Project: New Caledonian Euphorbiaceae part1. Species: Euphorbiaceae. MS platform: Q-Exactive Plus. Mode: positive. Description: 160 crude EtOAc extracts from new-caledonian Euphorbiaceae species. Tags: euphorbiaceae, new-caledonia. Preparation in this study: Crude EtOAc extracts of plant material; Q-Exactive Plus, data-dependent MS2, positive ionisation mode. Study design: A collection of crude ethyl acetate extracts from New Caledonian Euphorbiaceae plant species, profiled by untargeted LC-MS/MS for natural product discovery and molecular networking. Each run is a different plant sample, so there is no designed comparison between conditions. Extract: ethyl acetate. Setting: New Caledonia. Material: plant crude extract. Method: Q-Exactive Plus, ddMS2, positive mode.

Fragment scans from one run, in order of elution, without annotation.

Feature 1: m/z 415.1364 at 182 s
415.1355(100%)
64.0134(57%)
114.0915(21%)
259.8455(4%)
54.9180(4%)
315.1089(4%)
81.8848(4%)

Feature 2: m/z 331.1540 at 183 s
233.0805(100%)
243.0646(80%)
215.0699(48%)
267.1376(39%)
313.1438(34%)
243.1009(24%)
261.0748(20%)
71.0496(19%)
245.0799(16%)
217.0857(16%)
285.1476(14%)
179.0697(13%)
189.0908(13%)
225.0907(13%)

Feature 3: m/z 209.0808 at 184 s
149.0595(100%)
121.0647(75%)
106.0414(63%)
203.9380(49%)
177.0540(32%)
93.0337(30%)
91.0545(22%)
125.0595(20%)
185.9272(20%)
93.0699(15%)
181.0859(14%)
153.0904(14%)
55.0185(13%)
209.0804(12%)

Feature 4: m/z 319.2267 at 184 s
135.1165(100%)
319.2259(89%)
257.1894(37%)
149.0957(26%)
107.0856(26%)
123.1167(25%)
147.0800(23%)
121.1012(22%)
301.2156(22%)
109.1012(20%)
161.1318(19%)
119.0855(18%)
179.1064(17%)
133.1011(16%)

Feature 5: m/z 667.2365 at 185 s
440.1441(100%)
425.1194(32%)
205.0466(19%)
441.1473(10%)
667.2317(9%)
114.0913(4%)
426.1217(4%)
203.0678(3%)
439.1366(2%)

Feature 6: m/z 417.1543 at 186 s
167.0700(100%)
181.0492(51%)
191.0703(21%)
173.0595(20%)
114.0912(7%)
205.0856(6%)
163.0750(4%)
233.0797(3%)
131.0491(3%)
235.0953(3%)
103.0543(3%)
168.0730(2%)

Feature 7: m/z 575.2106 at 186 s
216.0755(100%)
185.0420(33%)
575.2093(29%)
113.0209(17%)
114.0914(17%)
203.0521(13%)
201.0358(8%)
365.1257(7%)
95.0104(6%)
96.0186(6%)
112.0130(6%)
217.0798(6%)
391.1353(6%)
201.0530(5%)

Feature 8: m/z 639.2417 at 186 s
175.0362(100%)
399.1409(52%)
639.2401(41%)
385.1251(40%)
259.0947(35%)
246.0859(11%)
114.0911(11%)
219.0620(6%)
440.7672(5%)
621.6823(5%)
188.9321(5%)
79.0976(5%)
98.0649(5%)
178.9582(5%)

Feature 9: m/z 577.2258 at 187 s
205.0467(100%)
307.1143(70%)
293.0989(66%)
289.1037(43%)
276.0966(34%)
577.2227(10%)
249.0725(8%)
218.0548(8%)
275.0882(6%)
323.1104(5%)
308.1169(5%)
294.1029(5%)
232.0680(4%)
290.1075(3%)

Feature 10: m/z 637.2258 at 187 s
440.1434(100%)
410.1326(39%)
425.1208(27%)
637.2241(17%)
441.1457(7%)
470.1735(4%)
175.0362(4%)
395.1071(4%)
200.1643(4%)
114.0912(3%)

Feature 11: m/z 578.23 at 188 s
205.0468(100%)
307.1147(72%)
293.0987(71%)
289.1038(52%)
276.0959(47%)
206.0495(17%)
294.1010(15%)
308.1191(14%)
290.1075(9%)
249.0716(8%)
277.1014(8%)
189.0518(7%)
218.0543(7%)
219.0617(3%)

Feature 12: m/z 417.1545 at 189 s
167.0699(100%)
181.0489(88%)
191.0697(46%)
151.0384(20%)
137.0592(19%)
114.0914(18%)
173.0590(18%)
131.0492(7%)
168.0743(7%)
153.0534(5%)
163.0748(5%)
107.0488(4%)
215.0713(4%)

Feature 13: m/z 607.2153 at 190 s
410.1331(100%)
395.1075(22%)
607.2111(7%)
411.1363(6%)
114.0915(5%)
410.0835(4%)
217.2081(3%)
57.9475(3%)

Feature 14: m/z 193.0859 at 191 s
133.0646(100%)
105.0700(93%)
161.0593(87%)
193.0856(49%)
165.0904(29%)
147.1165(18%)
133.1009(18%)
175.1114(18%)
157.1012(15%)
135.1165(14%)
150.0674(14%)
107.9598(14%)
137.0593(13%)
135.0437(12%)

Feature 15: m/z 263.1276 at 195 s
175.0751(100%)
171.0800(48%)
143.0853(36%)
203.1066(15%)
177.0906(13%)
63.9723(8%)
63.9685(6%)
176.0786(6%)
128.0617(4%)

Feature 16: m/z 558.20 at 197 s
558.2020(100%)
425.1571(19%)
407.1460(9%)
114.0911(7%)
410.1309(6%)
408.1516(5%)
398.0468(4%)
215.2000(4%)
156.0437(4%)
471.1645(4%)
70.8959(4%)

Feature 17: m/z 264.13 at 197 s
175.0752(100%)
171.0803(50%)
143.0854(41%)
176.0786(21%)
177.0910(17%)
203.1064(16%)
172.0836(11%)
144.0887(6%)
128.0620(5%)
204.1100(4%)
178.0939(3%)
188.0830(3%)
63.9953(3%)

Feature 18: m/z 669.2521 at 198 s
205.0469(100%)
276.0967(30%)
385.1259(28%)
399.1418(26%)
175.0366(18%)
259.0938(18%)
289.1044(11%)
669.2478(8%)
219.0621(8%)
277.1030(4%)
189.0520(3%)
473.1719(3%)
429.1530(2%)

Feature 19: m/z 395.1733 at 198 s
98.0967(100%)
311.1168(56%)
182.1538(17%)
97.0650(5%)
312.1195(4%)
187.1110(4%)
147.0800(4%)
395.1751(4%)
96.0813(4%)
215.1060(3%)
205.1220(3%)
229.1223(3%)
57.0704(3%)
135.0439(3%)

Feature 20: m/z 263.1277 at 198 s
175.0751(100%)
171.0802(49%)
143.0853(36%)
177.0908(16%)
203.1065(16%)
176.0785(6%)
128.0617(4%)
188.0831(3%)
172.0837(3%)

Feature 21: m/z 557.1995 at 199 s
557.1977(100%)
114.0918(7%)
404.0732(6%)
351.1860(5%)

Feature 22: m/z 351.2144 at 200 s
351.2137(100%)
64.0289(41%)
64.0325(27%)
227.1061(22%)
253.1292(11%)
67.8903(6%)
159.0794(6%)
212.0464(5%)

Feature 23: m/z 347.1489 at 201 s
225.1272(100%)
211.1117(91%)
269.1172(46%)
209.0960(46%)
243.1376(46%)
227.1062(42%)
193.1010(41%)
210.1036(39%)
183.1166(39%)
241.1222(39%)
251.1064(37%)
175.0752(35%)
197.0959(33%)
237.0905(28%)

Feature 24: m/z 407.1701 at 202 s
179.0701(100%)
155.0700(80%)
109.0650(73%)
137.0595(56%)
191.0700(31%)
315.1227(27%)
333.1327(24%)
287.1273(24%)
211.0964(20%)
95.0495(20%)
219.0650(18%)
221.0802(18%)
255.1010(16%)
273.1123(16%)

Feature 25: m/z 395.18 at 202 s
98.0967(100%)
311.1169(55%)
182.1538(15%)
312.1190(3%)

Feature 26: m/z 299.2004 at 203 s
215.1427(100%)
107.0857(51%)
197.1322(49%)
95.0859(41%)
299.2004(37%)
123.0803(35%)
217.1221(34%)
159.0800(18%)
133.1010(17%)
161.0957(16%)
173.0962(16%)
93.0703(15%)
157.1010(13%)
171.1170(12%)

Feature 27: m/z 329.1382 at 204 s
231.0648(100%)
259.0597(17%)
245.0801(13%)
229.0855(12%)
203.0698(12%)
241.0851(11%)
227.0700(9%)
232.0677(7%)
215.0700(3%)
71.0495(3%)
247.0606(3%)
283.1324(3%)

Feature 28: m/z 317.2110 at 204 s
215.1427(100%)
217.1222(42%)
216.1464(24%)
137.0960(21%)
197.1318(18%)
107.0855(17%)
299.1997(14%)
95.0858(12%)
173.0956(12%)
218.1258(11%)
159.0802(10%)
161.0961(10%)
145.0645(8%)
171.1166(8%)

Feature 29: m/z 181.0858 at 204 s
181.0856(100%)
121.0648(11%)
83.0495(10%)
153.0907(9%)
163.0750(9%)
93.0702(6%)
135.0801(4%)
149.0596(4%)
125.0960(4%)
63.9249(3%)
95.0857(2%)
55.0548(2%)
174.9838(2%)
105.0700(2%)

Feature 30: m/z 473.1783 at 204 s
276.0962(100%)
189.0518(14%)
473.1774(11%)
261.0724(10%)
277.1011(7%)
114.0913(4%)
275.0877(2%)

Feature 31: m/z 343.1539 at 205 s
161.0594(100%)
311.1270(61%)
265.0857(58%)
293.1161(35%)
175.0751(30%)
137.0596(22%)
297.1110(22%)
163.0752(19%)
261.0910(17%)
233.0957(16%)
267.1012(13%)
265.1210(13%)
133.0645(12%)
131.0490(12%)

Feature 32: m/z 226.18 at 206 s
180.1744(100%)
83.0859(71%)
81.0703(67%)
163.1478(56%)
95.0857(55%)
107.0856(45%)
97.1014(44%)
121.1011(38%)
69.0703(33%)
226.1798(32%)
93.0702(25%)
67.0547(21%)
55.0548(20%)
57.0705(20%)

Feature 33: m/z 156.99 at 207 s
115.9641(100%)
125.0024(58%)
106.9920(41%)
74.9380(32%)
133.9744(20%)
97.0078(18%)
126.9552(11%)
92.9483(10%)
78.9974(8%)
53.9397(7%)
142.0774(6%)
113.9638(5%)
110.0713(5%)
133.9499(5%)

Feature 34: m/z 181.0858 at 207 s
181.0854(100%)
121.0646(12%)
153.0909(10%)
163.0752(9%)
116.9717(9%)
93.0701(8%)
83.0495(8%)
174.9843(6%)
135.0801(6%)
149.0590(6%)
125.0959(4%)
121.1009(4%)
107.0855(3%)
95.0855(3%)

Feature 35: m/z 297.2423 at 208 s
95.0856(100%)
81.0702(75%)
109.1011(58%)
67.0547(50%)
121.1009(33%)
107.0855(31%)
135.1164(30%)
69.0703(30%)
153.0181(23%)
123.1172(21%)
83.0857(21%)
261.2187(21%)
93.0697(13%)
133.1007(13%)

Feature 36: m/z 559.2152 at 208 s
216.0753(100%)
559.2111(26%)
365.1200(20%)
185.0419(17%)
217.0818(9%)
201.0519(7%)
351.1061(6%)
176.0446(6%)
113.0213(5%)
223.1758(5%)
114.0913(5%)
259.7913(5%)
354.7275(4%)
176.7946(4%)

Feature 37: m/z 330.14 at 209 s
231.0646(100%)
232.0680(28%)
203.0698(13%)
259.0596(13%)
241.0852(13%)
245.0802(13%)
229.0854(10%)
227.0697(10%)
213.0906(6%)
71.0496(5%)
260.0630(5%)
242.0893(5%)
246.0837(4%)
247.0596(4%)

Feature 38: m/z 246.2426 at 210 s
246.2424(100%)
88.0759(11%)
228.2317(10%)
106.0863(8%)
70.0654(4%)
102.0914(3%)
57.0705(2%)
223.9192(1%)
85.1014(1%)
187.1467(1%)
71.0857(1%)
183.9236(1%)
59.9698(1%)

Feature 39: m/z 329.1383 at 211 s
231.0648(100%)
259.0599(17%)
241.0855(15%)
203.0698(14%)
245.0803(13%)
229.0856(10%)
227.0699(9%)
213.0908(6%)
232.0679(6%)
265.1211(4%)
283.1337(4%)
71.0496(4%)
273.0750(3%)
212.0822(3%)

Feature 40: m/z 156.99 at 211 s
115.9641(100%)
125.0025(54%)
106.9921(42%)
74.9380(32%)
133.9745(21%)
97.0078(16%)
126.9554(11%)
92.9484(10%)
53.9397(8%)
78.9974(7%)
133.9500(7%)
110.0714(5%)
113.9638(5%)
114.9650(4%)

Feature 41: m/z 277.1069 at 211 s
235.0597(100%)
207.0648(53%)
277.1067(36%)
189.0543(12%)
259.0956(9%)
241.0860(7%)
231.1010(7%)
236.0629(5%)
247.0966(3%)
219.0645(3%)
197.8906(3%)
123.0804(2%)

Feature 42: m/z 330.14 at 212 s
231.0647(100%)
232.0682(27%)
245.0804(13%)
259.0596(12%)
241.0850(12%)
203.0700(11%)
229.0854(10%)
227.0698(10%)
213.0899(7%)
260.0636(5%)
242.0881(4%)
246.0842(4%)
247.0594(4%)
265.1217(4%)

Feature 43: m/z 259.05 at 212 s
241.0435(100%)
231.0643(50%)
213.0484(49%)
240.0497(21%)
203.0695(20%)
225.8856(12%)
176.0832(11%)
212.0551(11%)
207.8752(10%)
242.0467(8%)
151.0756(7%)
197.8915(5%)
231.1004(3%)
215.9009(3%)

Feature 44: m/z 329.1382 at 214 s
231.0647(100%)
245.0804(15%)
259.0599(14%)
203.0700(12%)
241.0857(11%)
227.0705(11%)
229.0852(8%)
213.0907(6%)
232.0674(5%)
265.1217(4%)
247.0602(4%)
273.0745(3%)

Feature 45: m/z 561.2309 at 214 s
291.1195(100%)
289.1040(73%)
275.0885(60%)
277.1042(41%)
189.0517(39%)
276.0958(34%)
486.1851(24%)
215.0670(16%)
561.2294(15%)
471.1599(10%)
307.1148(9%)
233.0784(9%)
232.0694(4%)
292.1228(4%)

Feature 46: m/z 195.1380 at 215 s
81.0703(100%)
135.1166(66%)
93.0702(55%)
67.0548(53%)
133.1009(42%)
95.0857(40%)
107.0857(37%)
91.0546(35%)
118.9250(26%)
195.1371(24%)
90.9479(24%)
149.1321(23%)
177.1272(22%)
79.0546(22%)

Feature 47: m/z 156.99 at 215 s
115.9641(100%)
125.0024(52%)
106.9921(37%)
74.9380(31%)
133.9744(19%)
97.0078(16%)
126.9554(12%)
92.9483(11%)
78.9974(8%)
53.9397(7%)
110.0714(6%)
113.9638(5%)
72.9376(5%)
133.9500(5%)

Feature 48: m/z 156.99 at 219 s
115.9641(100%)
125.0024(47%)
106.9921(36%)
74.9380(32%)
133.9744(20%)
97.0078(16%)
92.9484(10%)
126.9554(9%)
78.9974(8%)
53.9397(8%)
133.9501(5%)
113.9637(5%)
72.9376(5%)
110.0715(4%)

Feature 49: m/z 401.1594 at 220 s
313.1064(100%)
313.1432(98%)
181.0493(28%)
300.0989(24%)
341.1394(18%)
281.1172(14%)
221.0958(12%)
114.0915(11%)
314.1099(8%)
253.1218(5%)
314.1446(5%)
249.0916(5%)
253.0842(4%)
159.0801(4%)

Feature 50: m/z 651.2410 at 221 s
454.1592(100%)
439.1347(75%)
64.0897(58%)
436.1489(42%)
424.1487(32%)
651.2335(26%)
425.1566(18%)
421.1253(10%)
455.1601(10%)
453.1533(8%)
276.0974(7%)
467.1674(6%)
537.3463(6%)
423.1421(6%)

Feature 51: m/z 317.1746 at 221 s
215.1063(100%)
189.0906(58%)
317.1738(41%)
243.1374(39%)
281.1531(39%)
269.1530(29%)
287.1636(23%)
187.1115(20%)
203.1068(20%)
241.1213(20%)
253.1582(18%)
299.1644(16%)
253.1219(15%)
201.0906(14%)

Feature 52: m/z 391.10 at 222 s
149.0231(100%)
361.0545(23%)
391.1008(20%)
375.0708(15%)
57.0706(14%)
71.0860(13%)
358.0670(13%)
376.0774(11%)
333.0604(7%)
343.0447(5%)

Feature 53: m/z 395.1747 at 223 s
98.0966(100%)
311.1162(55%)
182.1537(16%)
395.1730(2%)
57.0704(2%)

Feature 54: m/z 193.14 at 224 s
119.0491(100%)
120.0524(16%)
193.1414(11%)
100.0759(8%)
72.0448(4%)

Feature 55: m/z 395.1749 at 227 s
98.0966(100%)
311.1163(54%)
182.1535(18%)
57.0704(2%)

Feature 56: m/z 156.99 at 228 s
115.9641(100%)
125.0025(42%)
106.9921(34%)
74.9380(33%)
133.9745(20%)
97.0079(17%)
92.9484(11%)
126.9554(7%)
78.9975(7%)
53.9397(6%)
133.9500(5%)
110.0715(5%)
113.9639(5%)
72.9376(5%)

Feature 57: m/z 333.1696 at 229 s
233.0803(100%)
287.1635(99%)
333.1696(65%)
203.0699(56%)
215.0699(40%)
205.0857(36%)
159.0801(31%)
147.0802(31%)
146.0724(22%)
175.0746(20%)
187.0746(20%)
60.0449(11%)
243.1743(10%)
163.1113(8%)

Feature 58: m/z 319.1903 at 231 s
189.0907(100%)
215.1063(38%)
301.1797(35%)
241.1584(33%)
283.1690(30%)
271.1691(24%)
241.1220(15%)
199.1116(14%)
175.0750(13%)
201.0910(11%)
95.0857(10%)
81.0703(8%)
203.1071(8%)
255.1745(7%)

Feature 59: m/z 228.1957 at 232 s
95.0858(100%)
109.1013(62%)
83.0859(41%)
81.0702(37%)
67.0547(35%)
69.0703(26%)
97.1014(24%)
55.0549(22%)
175.1483(18%)
212.0657(15%)
133.1010(14%)
93.0702(10%)
119.0855(9%)
123.1170(8%)

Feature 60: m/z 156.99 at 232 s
115.9641(100%)
125.0025(45%)
106.9921(32%)
74.9380(31%)
133.9745(20%)
97.0079(15%)
92.9484(12%)
126.9553(7%)
102.0916(7%)
53.9397(6%)
78.9974(6%)
133.9502(5%)
110.0714(4%)
72.9376(4%)

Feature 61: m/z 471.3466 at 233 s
205.1587(100%)
201.1635(42%)
177.1636(40%)
189.1629(38%)
121.1013(30%)
95.0858(30%)
147.1165(29%)
119.0857(28%)
187.1480(26%)
175.1479(26%)
161.1322(22%)
81.0703(22%)
107.0858(21%)
135.1164(20%)

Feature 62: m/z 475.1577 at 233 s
475.1570(100%)
64.0615(18%)
256.9905(1%)
198.2331(1%)
453.6847(1%)

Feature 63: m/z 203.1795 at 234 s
203.1793(100%)
147.1166(85%)
133.1011(44%)
161.1324(37%)
81.0703(36%)
119.0856(36%)
95.0858(35%)
105.0701(34%)
109.1011(34%)
121.1010(21%)
107.0856(21%)
69.0703(20%)
84.9601(15%)
93.0702(12%)

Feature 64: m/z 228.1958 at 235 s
95.0858(100%)
109.1013(67%)
83.0859(47%)
81.0703(44%)
67.0548(32%)
69.0704(22%)
97.1014(20%)
175.1480(19%)
55.0549(18%)
133.1012(16%)
119.0858(15%)
93.0701(12%)
123.1168(9%)
105.0701(8%)

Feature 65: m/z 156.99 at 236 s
115.9641(100%)
125.0024(44%)
106.9920(33%)
74.9380(32%)
133.9744(19%)
97.0078(15%)
92.9482(10%)
102.0915(8%)
126.9554(8%)
78.9974(6%)
53.9397(5%)
110.0714(5%)
72.9376(5%)
113.9637(4%)

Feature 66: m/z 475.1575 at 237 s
475.1562(100%)
109.1012(5%)
395.0558(5%)
121.1012(4%)
282.2848(4%)
120.0370(4%)

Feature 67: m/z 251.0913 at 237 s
251.0909(100%)
236.0675(46%)
218.0570(36%)
190.0624(4%)
219.0607(3%)
237.0710(3%)
64.9080(2%)
64.9043(2%)

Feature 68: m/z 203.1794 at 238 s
203.1792(100%)
147.1166(90%)
133.1012(48%)
95.0858(45%)
119.0856(39%)
109.1013(37%)
105.0699(33%)
161.1321(31%)
81.0702(30%)
107.0856(22%)
121.1010(22%)
84.9601(21%)
69.0704(13%)
123.1172(12%)

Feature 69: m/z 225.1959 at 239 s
225.1957(100%)
100.1122(88%)
143.1177(21%)
83.0859(13%)
61.0402(11%)
55.0547(4%)
101.1156(3%)
65.0010(3%)

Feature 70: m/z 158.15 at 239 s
125.0025(100%)
106.9921(75%)
128.9507(54%)
55.9350(47%)
97.0079(31%)
158.1537(28%)
135.9452(28%)
146.9612(19%)
117.9595(18%)
78.9974(13%)
153.9556(11%)
102.0916(11%)
90.9480(10%)
107.9506(9%)

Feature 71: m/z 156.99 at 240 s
115.9641(100%)
125.0024(49%)
106.9921(34%)
74.9380(31%)
133.9745(21%)
97.0078(15%)
92.9484(10%)
126.9553(8%)
78.9974(7%)
53.9397(6%)
110.0714(5%)
133.9497(5%)
72.9376(5%)
113.9637(4%)

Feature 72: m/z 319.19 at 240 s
165.0543(100%)
319.1867(30%)
215.1065(13%)
121.1010(11%)
149.0595(9%)
150.0628(8%)
283.1683(5%)
191.0703(3%)
95.0857(3%)
191.1064(3%)
251.1433(2%)
109.1011(2%)
207.1011(2%)

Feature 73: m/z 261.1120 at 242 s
243.1011(100%)
137.0230(17%)
261.1095(16%)
244.1044(8%)
201.0543(3%)

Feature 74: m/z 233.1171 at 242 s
173.0959(100%)
201.0906(58%)
145.1009(47%)
183.0649(25%)
158.0724(25%)
198.0882(19%)
159.1166(17%)
187.1477(14%)
155.0854(13%)
186.0674(9%)
143.0851(8%)
233.1161(8%)
91.0544(8%)
117.0701(8%)

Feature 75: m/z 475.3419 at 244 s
191.1792(100%)
95.0858(76%)
121.1012(70%)
109.1012(51%)
203.1425(51%)
135.1167(50%)
149.1327(43%)
107.0858(39%)
159.1168(37%)
163.1479(36%)
147.1168(36%)
145.1009(34%)
161.1325(34%)
119.0855(34%)

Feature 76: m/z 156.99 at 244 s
115.9641(100%)
125.0024(42%)
106.9921(32%)
74.9380(31%)
133.9745(20%)
97.0078(14%)
92.9484(10%)
126.9552(7%)
78.9974(7%)
53.9397(6%)
72.9376(5%)
113.9636(4%)
110.0713(4%)
133.9501(3%)

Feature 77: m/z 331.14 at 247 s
300.0862(100%)
301.0895(33%)
315.1097(10%)
331.1359(4%)
316.1131(4%)

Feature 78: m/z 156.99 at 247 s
115.9642(100%)
125.0025(42%)
106.9921(34%)
74.9380(31%)
133.9745(19%)
97.0079(13%)
92.9484(11%)
126.9554(7%)
78.9974(6%)
53.9397(5%)
72.9377(5%)
110.0715(4%)
114.9655(4%)
113.9639(4%)

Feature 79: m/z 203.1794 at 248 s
203.1793(100%)
95.0858(53%)
147.1166(45%)
109.1013(38%)
107.0857(29%)
133.1012(21%)
81.0703(21%)
121.1013(19%)
119.0854(18%)
105.0701(17%)
161.1322(15%)
93.0702(11%)
175.1479(9%)
84.9601(9%)

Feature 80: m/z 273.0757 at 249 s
273.0753(100%)
243.0648(37%)
228.0413(20%)
255.0647(6%)
244.0689(4%)
258.0522(2%)
213.0540(2%)
229.0470(2%)
245.0807(1%)
227.0703(1%)

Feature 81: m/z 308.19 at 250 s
308.1910(100%)
114.0918(3%)

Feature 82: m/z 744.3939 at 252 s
744.3940(100%)
490.3357(71%)
502.3353(11%)
491.3383(6%)
551.9125(2%)

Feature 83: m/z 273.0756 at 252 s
273.0754(100%)
243.0649(36%)
228.0417(19%)
255.0649(9%)
213.0544(4%)
244.0694(3%)
227.0702(1%)
229.0467(1%)
258.0525(1%)
227.1423(1%)
255.1384(1%)
131.0855(1%)

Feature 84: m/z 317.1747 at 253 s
165.0544(100%)
159.0801(36%)
317.1743(35%)
109.1013(29%)
151.1115(28%)
137.0960(17%)
205.0857(17%)
179.1065(16%)
97.0650(14%)
165.0908(12%)
191.1066(11%)
151.0753(7%)
60.0450(7%)
239.1429(7%)

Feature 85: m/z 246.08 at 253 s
56.9655(100%)
178.9786(38%)
197.0119(36%)
223.0051(33%)
150.9837(25%)
166.9787(14%)
72.9375(11%)
241.0010(10%)
164.9637(9%)
118.9680(9%)
246.0810(8%)
194.9729(8%)
81.0340(7%)
182.9742(7%)

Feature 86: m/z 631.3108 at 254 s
631.3101(100%)
377.2519(60%)
389.2528(13%)
378.2548(5%)

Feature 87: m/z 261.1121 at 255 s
243.1014(100%)
261.1112(23%)
137.0233(14%)
244.1049(7%)
211.0077(5%)

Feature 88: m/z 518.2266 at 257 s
518.2263(100%)
264.1678(41%)
276.1688(6%)
114.0914(3%)
392.2834(2%)
230.9817(2%)
466.0916(1%)
265.1731(1%)

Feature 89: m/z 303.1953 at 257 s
303.1951(100%)
149.0595(14%)
199.1115(11%)
121.1012(5%)
175.1116(4%)
189.0908(2%)
286.2519(2%)
149.0960(2%)
187.1118(1%)
201.1272(1%)
135.0806(1%)
267.1743(1%)
213.1269(1%)
95.0857(1%)

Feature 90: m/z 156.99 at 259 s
115.9642(100%)
125.0025(37%)
74.9380(32%)
106.9921(28%)
133.9745(18%)
97.0079(12%)
92.9484(9%)
78.9974(5%)
53.9398(4%)
113.9638(4%)
110.0714(4%)
126.9554(4%)
72.9377(4%)
133.9501(3%)

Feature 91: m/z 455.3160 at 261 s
121.1014(100%)
95.0859(85%)
107.0857(69%)
109.1013(68%)
185.1328(43%)
147.1165(40%)
135.1168(38%)
216.0757(37%)
119.0858(37%)
93.0703(35%)
159.1171(35%)
133.1010(35%)
177.1640(34%)
203.1432(33%)
